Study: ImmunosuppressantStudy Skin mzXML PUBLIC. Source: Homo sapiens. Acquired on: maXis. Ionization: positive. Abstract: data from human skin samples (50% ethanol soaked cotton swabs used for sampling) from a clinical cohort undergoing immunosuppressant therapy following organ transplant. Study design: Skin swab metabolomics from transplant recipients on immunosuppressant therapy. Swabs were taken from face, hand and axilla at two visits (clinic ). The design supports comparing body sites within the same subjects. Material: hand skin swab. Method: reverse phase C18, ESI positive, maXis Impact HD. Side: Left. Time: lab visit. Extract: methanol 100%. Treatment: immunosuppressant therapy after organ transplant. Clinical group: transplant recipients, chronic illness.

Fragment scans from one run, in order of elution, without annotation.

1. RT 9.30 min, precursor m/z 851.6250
strong (>30%): 283.2628 311.2943
medium (5-30%): 284.2654 312.2971
weak (<5%): 133.0867 177.1117 239.2347 313.3013 377.2134 421.2377 851.6190

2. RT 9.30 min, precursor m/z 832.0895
strong (>30%): 283.2625 311.2942
medium (5-30%): 284.2662 312.2974
weak (<5%): 133.0854 177.1115 239.2359 313.2988 333.1879 377.2135 421.2403 830.1119 832.0867

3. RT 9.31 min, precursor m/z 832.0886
strong (>30%): 283.2630 311.2940
medium (5-30%): 284.2666 312.2974 832.0872
weak (<5%): 133.0860 177.1128 313.3000 377.2126 421.2400

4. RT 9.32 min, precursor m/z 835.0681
strong (>30%): 283.2627 311.2941 835.0677
medium (5-30%): 284.2661 312.2971 832.0876 832.5881 833.0897
weak (<5%): 285.2690 313.3019 327.2892 333.1882 377.2151 421.2404 485.3109

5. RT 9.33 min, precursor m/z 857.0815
strong (>30%): 283.2622 284.2661 311.2935 857.0815
medium (5-30%): 312.2961 313.3007 333.1927 377.2147 421.2402 854.0990 854.6001 855.1045
weak (<5%): 109.1003 285.2690 327.2886 378.2143 443.3723 463.2531

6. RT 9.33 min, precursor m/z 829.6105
strong (>30%): 283.2628 311.2939
medium (5-30%): 284.2658 312.2968
weak (<5%): 133.0862 177.1119 285.2682 313.3001 377.2113

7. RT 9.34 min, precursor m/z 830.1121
strong (>30%): 283.2625 311.2939
medium (5-30%): 284.2658 312.2964
weak (<5%): 133.0855 177.1122 377.2135 421.2401

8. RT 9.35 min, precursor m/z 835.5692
strong (>30%): 283.2622 311.2935 835.5688
medium (5-30%): 284.2653 312.2975 832.0833 832.5890 833.0916 833.6137
weak (<5%): 285.2683 313.3000 333.1880 377.2106 421.2396

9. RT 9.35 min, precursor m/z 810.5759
strong (>30%): 283.2622 311.2933
medium (5-30%): 284.2654 312.2957
weak (<5%): 133.0874 177.1102 239.2348 285.2686 313.2997 333.1866 377.2133 421.2389 810.5758

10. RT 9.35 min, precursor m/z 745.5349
strong (>30%): 115.1118 117.0911 173.1527 283.2610 309.2776 311.2935 743.5256 745.5253
medium (5-30%): 231.1938 255.1575 284.2647 371.2400 387.2712 427.3024 429.2858 486.3453 487.3206 742.5157

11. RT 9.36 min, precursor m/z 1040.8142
strong (>30%): 283.2624
medium (5-30%): 255.2315 284.2657 1040.8145
weak (<5%): 285.2693 311.2933 327.2882 415.3370

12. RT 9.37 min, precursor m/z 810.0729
strong (>30%): 283.2621 311.2928
medium (5-30%): 284.2652 312.2959
weak (<5%): 133.0857 285.2671 313.2993 377.2127 810.0707

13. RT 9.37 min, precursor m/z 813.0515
strong (>30%): 283.2617 311.2928 813.0530
medium (5-30%): 284.2653 312.2958 810.0740 810.5722
weak (<5%): 133.0851 285.2684 313.2996 333.1870 377.2147 421.2371 811.0753

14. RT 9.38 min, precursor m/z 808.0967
strong (>30%): 283.2619 311.2931
medium (5-30%): 284.2652 312.2959
weak (<5%): 133.0853 285.2675 313.2992 377.2134 421.2372

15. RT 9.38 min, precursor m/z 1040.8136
strong (>30%): 283.2617
medium (5-30%): 255.2287 284.2650 311.2921 1040.8138
weak (<5%): 256.2281 285.2683 327.2856

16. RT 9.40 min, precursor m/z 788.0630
strong (>30%): 283.2626 311.2943
medium (5-30%): 284.2664 312.2970 785.5470 786.0489 786.5523
weak (<5%): 133.0865 177.1117 285.2688 313.3009 333.1884 377.2144 788.0613

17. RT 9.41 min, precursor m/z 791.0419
strong (>30%): 283.2625 311.2935 791.0432
medium (5-30%): 284.2661 312.2981 313.3020 788.5655
weak (<5%): 285.2691 333.1881 377.2133 378.2159 421.2410 499.3166 787.0491 788.0624 789.0635

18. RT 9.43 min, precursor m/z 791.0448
strong (>30%): 283.2636 311.2948 791.0445
medium (5-30%): 284.2670 312.2982
weak (<5%): 285.2689 313.3011 333.1891 377.2168 421.2401 788.0652 788.5666 789.0681

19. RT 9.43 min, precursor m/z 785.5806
strong (>30%): 283.2639 311.2950
medium (5-30%): 284.2664 312.2983
weak (<5%): 133.0870 173.1531 377.2147 421.2408

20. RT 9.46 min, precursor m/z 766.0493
strong (>30%): 283.2625 311.2934
medium (5-30%): 284.2657 312.2967
weak (<5%): 133.0856 285.2680 313.2994 333.1866 377.2129 421.2391 763.5249 764.1891 764.5205 766.0456

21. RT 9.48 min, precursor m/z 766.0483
strong (>30%): 283.2622 311.2932
medium (5-30%): 284.2653 312.2963
weak (<5%): 133.0854 177.1116 285.2674 313.3002 377.2125 421.2390 766.0477

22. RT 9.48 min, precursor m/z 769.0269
strong (>30%): 283.2621 311.2930 769.0267
medium (5-30%): 284.2653 312.2961
weak (<5%): 109.1009 285.2707 313.2996 333.1883 377.2132 421.2409 766.0471 766.5493 767.0497

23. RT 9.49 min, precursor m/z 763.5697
strong (>30%): 283.2623 311.2933
medium (5-30%): 284.2651 312.2965
weak (<5%): 133.0858 177.1126 313.2976 377.2141

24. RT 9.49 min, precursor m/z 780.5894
strong (>30%): 115.1117 173.1531 283.2620 311.2921
medium (5-30%): 117.0911 174.1554 175.1328 214.1546 231.1944 233.1749 284.2649 289.2354 311.2167 369.2585 371.2370 387.2712 429.2784 487.3211

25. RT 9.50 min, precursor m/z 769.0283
strong (>30%): 283.2625 311.2936 769.0283
medium (5-30%): 284.2656 312.2969
weak (<5%): 109.1015 285.2702 313.3006 333.1869 377.2139 421.2391 766.0462 766.5512 767.0507

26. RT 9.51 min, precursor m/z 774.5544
strong (>30%): 117.0909 173.1535 283.2619 311.2943
medium (5-30%): 115.1115 133.0831 174.1539 231.1954 233.1734 284.2684 311.2199 312.2194 312.2985 333.1697 485.3316 771.0474 771.5425 774.5529

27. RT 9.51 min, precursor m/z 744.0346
strong (>30%): 283.2621 311.2931 312.2969
medium (5-30%): 284.2650 421.2364
weak (<5%): 177.1134 239.2362 285.2667 313.2978 333.1899 377.2134 485.2957 744.0320

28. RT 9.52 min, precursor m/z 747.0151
strong (>30%): 283.2621 311.2932 747.0135
medium (5-30%): 284.2652 285.2658 312.2973 313.2988 421.2370
weak (<5%): 95.0871 333.1855 377.2142 422.2479 441.2778 557.3678 744.0359 744.5414 745.0338 745.4482

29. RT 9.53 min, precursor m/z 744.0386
strong (>30%): 283.2634 311.2944
medium (5-30%): 284.2662 312.2975
weak (<5%): 133.0867 285.2695 313.3015 333.1865 377.2160 421.2415

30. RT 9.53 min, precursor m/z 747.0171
strong (>30%): 283.2632 311.2941 747.0166
medium (5-30%): 284.2656 312.2979
weak (<5%): 285.2674 313.2995 333.1866 377.2131 421.2408 485.3069 513.3403 744.0365 744.5377

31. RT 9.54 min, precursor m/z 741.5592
strong (>30%): 283.2632 311.2946
medium (5-30%): 284.2668 312.2976
weak (<5%): 133.0876 313.3006 377.2130

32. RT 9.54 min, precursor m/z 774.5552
strong (>30%): 173.1544 283.2626 311.2934
medium (5-30%): 115.1112 191.1635 233.1722 284.2668 309.2763 312.2950 313.3004 485.3437 746.5153 747.0167 770.5352 771.0381 771.5457 772.5535 774.5494

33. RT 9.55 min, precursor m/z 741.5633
strong (>30%): 283.2647 311.2961
medium (5-30%): 284.2681 312.2990
weak (<5%): 133.0868 285.2713 313.3023 377.2153

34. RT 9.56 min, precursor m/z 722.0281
strong (>30%): 283.2639 311.2957
medium (5-30%): 284.2676 312.3007 377.2158 421.2410
weak (<5%): 95.0842 109.1021 177.1092 219.2091 239.2391 267.2714 309.2808 313.3041 455.2917 483.3244 719.5395 720.5146

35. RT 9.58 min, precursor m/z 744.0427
strong (>30%): 283.2651 311.2966
medium (5-30%): 284.2680 312.2997
weak (<5%): 377.2176 744.0390

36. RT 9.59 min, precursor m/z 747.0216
strong (>30%): 283.2647 311.2963 747.0218
medium (5-30%): 284.2674 312.2995
weak (<5%): 285.2715 313.3028 333.1892 377.2181 421.2446 744.0397 744.5439 745.0454

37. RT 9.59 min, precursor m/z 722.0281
strong (>30%): 283.2649 311.2961
medium (5-30%): 284.2681 312.2983
weak (<5%): 95.0888 285.2712 313.3016 333.1921 377.2151

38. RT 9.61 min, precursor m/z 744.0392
strong (>30%): 283.2637 311.2951
medium (5-30%): 284.2668 312.2983
weak (<5%): 133.0866 285.2690 313.3008 377.2155

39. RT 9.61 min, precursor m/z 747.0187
strong (>30%): 283.2637 311.2949 747.0188
medium (5-30%): 284.2669 312.2977
weak (<5%): 285.2693 313.3011 333.1885 377.2144 421.2414 744.0388 744.5392 745.0380

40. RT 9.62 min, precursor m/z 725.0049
strong (>30%): 283.2639 311.2952 725.0052
medium (5-30%): 284.2665 312.2976
weak (<5%): 285.2685 313.3010 333.1894 377.2140 421.2404 722.0220

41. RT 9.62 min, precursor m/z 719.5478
strong (>30%): 283.2638 311.2951
medium (5-30%): 284.2668 312.2986
weak (<5%): 313.3003 377.2150

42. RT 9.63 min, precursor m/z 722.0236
strong (>30%): 283.2629 311.2941
medium (5-30%): 284.2663 312.2973
weak (<5%): 313.2991 377.2142

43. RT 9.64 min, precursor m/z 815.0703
strong (>30%): 815.0688
medium (5-30%): 173.1537 231.1948
weak (<5%): 115.1111 117.0914 174.1562 214.1543 233.1741 289.2366 311.2188 311.2929 369.2575 371.2396 387.2691 429.2793 485.3393 487.3219 725.0004

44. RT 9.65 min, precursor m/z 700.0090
strong (>30%): 283.2623 311.2933
medium (5-30%): 284.2661 312.2977
weak (<5%): 133.0861 313.3005 333.1858 377.2105 421.2412

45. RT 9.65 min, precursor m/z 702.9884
strong (>30%): 283.2620 311.2937 702.9902
medium (5-30%): 284.2659 285.2680 312.2968
weak (<5%): 109.1021 313.3031 333.1862 377.2120 701.4445

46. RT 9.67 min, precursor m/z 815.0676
strong (>30%): 815.0678
medium (5-30%): 173.1533
weak (<5%): 115.1118 117.0912 174.1587 214.1545 231.1937 232.1966 243.1736 311.2167 347.2746 369.2569 371.2402 427.2980 429.2803 485.3424 487.3242 702.4845

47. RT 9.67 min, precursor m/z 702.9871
strong (>30%): 283.2615 311.2930 702.9863
medium (5-30%): 284.2648 312.2960
weak (<5%): 95.0854 285.2668 313.2990 333.1873 377.2103 421.2366

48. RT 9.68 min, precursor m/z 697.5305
strong (>30%): 283.2618 311.2929
medium (5-30%): 284.2644 312.2962
weak (<5%): 133.0860 313.2981 421.2387

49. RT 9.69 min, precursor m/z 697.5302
strong (>30%): 283.2618 311.2932
medium (5-30%): 284.2646 312.2956
weak (<5%): 377.2127

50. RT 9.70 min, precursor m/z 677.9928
strong (>30%): 283.2614 311.2923
medium (5-30%): 255.2309 284.2656 312.2953 377.2141 505.3270 675.5119
weak (<5%): 95.0851 109.0992 380.2419 389.2474 421.2383 438.2820 447.2914 467.3078 525.3471 583.3821

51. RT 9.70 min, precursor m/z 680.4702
strong (>30%): 283.2612 311.2929 680.4718
medium (5-30%): 117.0898 284.2653 312.2977 333.1890 377.2101 438.2882 447.2878 564.3776 612.4158 677.4042 678.4114
weak (<5%): 313.2982 421.2317 499.3313 609.7491

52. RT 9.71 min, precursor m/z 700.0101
strong (>30%): 283.2625 311.2940
medium (5-30%): 284.2661 312.2972
weak (<5%): 133.0853 313.3000 377.2141

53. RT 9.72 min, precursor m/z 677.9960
strong (>30%): 283.2621 311.2927
medium (5-30%): 284.2654 312.2970
weak (<5%): 95.0853 109.1011 227.2008 255.2308 313.2994 333.1898 377.2161 467.3063 496.3280 675.5108

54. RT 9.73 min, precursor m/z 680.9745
strong (>30%): 283.2622 311.2927 680.9747
medium (5-30%): 284.2652 312.2972
weak (<5%): 117.0907 227.1980 255.2302 313.2993 333.1844 377.2148 389.2542 409.2662 421.2395 467.3013 563.3702 678.4026 679.4562

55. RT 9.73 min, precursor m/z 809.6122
strong (>30%): 173.1536 231.1937
medium (5-30%): 115.1117 117.0922 157.1231 175.1326 233.1747 249.2071 283.2577 289.2366 311.2175 311.2901 369.2620 429.2816 487.3199 702.4897 702.9825 703.4858

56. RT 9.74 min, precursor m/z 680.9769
strong (>30%): 283.2624 311.2944 680.9768
medium (5-30%): 284.2669 312.2973
weak (<5%): 95.0861 285.2713 313.3020 333.1889 377.2131

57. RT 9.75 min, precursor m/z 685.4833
strong (>30%): 283.2624 311.2949 505.3353 681.4787 681.9818 682.4799 683.5444
medium (5-30%): 117.0888 175.1333 200.1189 312.2956 389.2511 409.2652 431.2795 447.2888 563.3750 679.4656 682.9720

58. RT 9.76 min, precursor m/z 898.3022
strong (>30%): 99.0826 115.0762 117.0929 157.1228 233.1705 389.2501 409.2680 429.2857 438.2867 447.2904 467.3088 505.3376 525.3558 554.3702 670.4547 680.4730 795.5401 853.5826

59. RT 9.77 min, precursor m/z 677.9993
strong (>30%): 283.2637 311.2947
medium (5-30%): 284.2667 312.2979
weak (<5%): 313.2997 377.2153

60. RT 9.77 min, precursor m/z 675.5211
strong (>30%): 283.2634 311.2948
medium (5-30%): 284.2662 312.2978
weak (<5%): 133.0860
